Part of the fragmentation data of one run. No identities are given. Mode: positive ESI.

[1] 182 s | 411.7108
No.	m/z	相対強度
1	85.084	27
2	112.116	22
3	155.111	31
4	173.130	100
5	187.107	25
6	225.168	25
7	243.930	22
8	336.156	23
9	342.140	22
10	360.204	24

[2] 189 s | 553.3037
No.	m/z	相対強度
1	106.048	14
2	136.075	31
3	137.082	23
4	203.104	100
5	285.171	14
6	366.173	17
7	367.169	17
8	438.711	14
9	533.277	17
10	551.291	24

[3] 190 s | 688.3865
No.	m/z	相対強度
1	199.182	24
2	227.174	35
3	304.155	100
4	305.153	20
5	343.161	27
6	357.180	20
7	361.173	33
8	444.209	28
9	462.217	30
10	688.386	64

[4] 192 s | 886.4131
No.	m/z	相対強度
1	86.097	18
2	244.095	28
3	340.190	19
4	472.245	56
5	473.238	21
6	625.311	18
7	657.221	19
8	754.364	27
9	755.353	20
10	886.416	100

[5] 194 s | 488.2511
No.	m/z	相対強度
1	117.048	15
2	127.089	19
3	132.083	21
4	159.100	32
5	187.084	16
6	203.103	100
7	213.116	15
8	213.144	30
9	242.149	15
10	258.162	17

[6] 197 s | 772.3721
No.	m/z	相対強度
1	211.142	27
2	286.142	23
3	340.186	17
4	358.196	100
5	415.177	19
6	512.239	17
7	598.330	18
8	625.323	27
9	626.329	21
10	772.375	32

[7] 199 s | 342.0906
No.	m/z	相対強度
1	114.088	18
2	136.082	16
3	207.083	15
4	224.045	19
5	241.122	17
6	251.055	23
7	266.076	100
8	267.073	16
9	310.069	39
10	342.095	21

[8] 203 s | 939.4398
No.	m/z	相対強度
1	189.085	19
2	203.100	20
3	475.255	19
4	576.295	27
5	580.226	29
6	633.323	25
7	727.283	26
8	808.385	17
9	921.427	18
10	939.444	100

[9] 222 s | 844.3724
No.	m/z	相対強度
1	223.110	35
2	231.101	43
3	394.164	46
4	459.209	71
5	460.205	37
6	577.246	30
7	594.277	31
8	622.273	100
9	624.274	36
10	844.365	33

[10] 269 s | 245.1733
No.	m/z	相対強度
1	92.055	15
2	106.074	14
3	115.050	17
4	121.098	15
5	130.065	18
6	158.057	15
7	159.069	100
8	172.075	57
9	185.076	16
10	245.171	19

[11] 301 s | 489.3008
No.	m/z	相対強度
1	221.154	19
2	230.156	18
3	313.098	19
4	414.281	23
5	432.434	18
6	470.284	29
7	471.296	22
8	486.293	20
9	487.286	18
10	489.305	100

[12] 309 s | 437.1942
No.	m/z	相対強度
1	136.098	15
2	155.070	10
3	159.119	8
4	159.990	10
5	166.089	8
6	206.032	9
7	261.942	10
8	275.074	9
9	364.989	9
10	437.195	100

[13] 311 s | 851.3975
No.	m/z	相対強度
1	407.265	16
2	428.195	14
3	430.246	13
4	437.193	100
5	437.380	14
6	438.196	45
7	439.201	21
8	504.790	13
9	612.985	13
10	736.190	13

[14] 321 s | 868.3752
No.	m/z	相対強度
1	117.076	16
2	136.061	12
3	277.175	12
4	397.293	12
5	437.185	15
6	453.168	100
7	453.244	12
8	454.169	38
9	455.116	14
10	720.231	13

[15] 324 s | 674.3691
No.	m/z	相対強度
1	140.064	16
2	187.091	16
3	198.960	17
4	223.172	18
5	260.165	100
6	261.167	36
7	322.975	21
8	339.131	16
9	437.193	37
10	438.190	19

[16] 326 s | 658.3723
No.	m/z	相対強度
1	116.069	7
2	158.095	8
3	179.103	7
4	244.083	11
5	244.171	100
6	245.172	49
7	246.181	7
8	343.202	7
9	539.078	8
10	604.739	7

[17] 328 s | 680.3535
No.	m/z	相対強度
1	110.069	10
2	206.069	9
3	354.077	9
4	366.186	15
5	437.194	100
6	438.199	17
7	439.190	12
8	439.240	11
9	441.159	9
10	466.780	12

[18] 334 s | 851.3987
No.	m/z	相対強度
1	119.081	5
2	120.089	4
3	281.141	9
4	282.139	6
5	431.301	5
6	437.194	100
7	437.256	8
8	437.800	5
9	438.197	32
10	439.196	11

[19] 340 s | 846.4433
No.	m/z	相対強度
1	119.085	27
2	120.088	39
3	135.086	19
4	281.139	30
5	336.664	21
6	415.210	100
7	416.213	45
8	437.191	76
9	541.184	20
10	676.881	18

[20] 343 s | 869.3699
No.	m/z	相対強度
1	437.194	46
2	438.192	7
3	453.167	100
4	453.904	6
5	454.169	18
6	454.272	6
7	455.165	23
8	456.170	6
9	518.344	5
10	605.521	5

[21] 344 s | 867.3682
No.	m/z	相対強度
1	437.191	10
2	437.233	9
3	438.146	5
4	438.194	6
5	439.205	6
6	453.167	100
7	453.264	11
8	454.175	19
9	455.168	9
10	456.165	4

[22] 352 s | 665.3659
No.	m/z	相対強度
1	86.095	14
2	119.089	13
3	232.951	14
4	238.939	14
5	437.195	100
6	437.277	14
7	438.197	36
8	439.201	20
9	455.188	14
10	517.156	14

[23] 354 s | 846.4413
No.	m/z	相対強度
1	119.085	37
2	120.090	13
3	135.080	24
4	176.069	13
5	231.098	13
6	274.168	13
7	281.138	48
8	415.212	95
9	416.219	14
10	437.194	100

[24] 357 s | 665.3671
No.	m/z	相対強度
1	199.078	11
2	209.150	10
3	366.269	10
4	374.810	9
5	383.142	11
6	405.009	9
7	415.198	10
8	427.155	9
9	437.192	100
10	438.202	52

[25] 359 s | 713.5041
No.	m/z	相対強度
1	175.140	18
2	246.848	15
3	282.282	34
4	293.224	17
5	299.304	100
6	300.305	17
7	357.978	17
8	437.195	63
9	453.175	20
10	584.310	17

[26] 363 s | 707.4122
No.	m/z	相対強度
1	184.074	22
2	238.153	12
3	262.183	15
4	290.201	13
5	294.253	13
6	373.168	14
7	437.195	100
8	438.196	30
9	439.201	25
10	554.120	13

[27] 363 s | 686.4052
No.	m/z	相対強度
1	210.262	9
2	270.184	66
3	270.231	14
4	271.191	33
5	272.201	100
6	273.205	25
7	302.912	8
8	437.195	24
9	438.204	8
10	439.199	16

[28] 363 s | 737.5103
No.	m/z	相対強度
1	142.949	15
2	184.074	36
3	263.940	18
4	325.068	15
5	325.319	60
6	437.193	100
7	437.267	17
8	438.204	47
9	439.194	18
10	458.213	15

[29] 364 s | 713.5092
No.	m/z	相対強度
1	280.275	21
2	282.279	66
3	299.305	100
4	299.352	18
5	300.233	24
6	300.285	19
7	300.309	47
8	301.354	19
9	437.194	71
10	438.206	19

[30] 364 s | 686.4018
No.	m/z	相対強度
1	254.978	8
2	268.170	11
3	270.186	45
4	271.188	18
5	272.202	100
6	273.204	15
7	274.187	9
8	312.965	9
9	415.206	9
10	437.190	23

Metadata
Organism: Pseudomonas aeruginosa
MS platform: maXis
This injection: strain: PACF09; treatment: no bicarbonate (control)
Title: Bicarbonate and Pseudomonas 3D
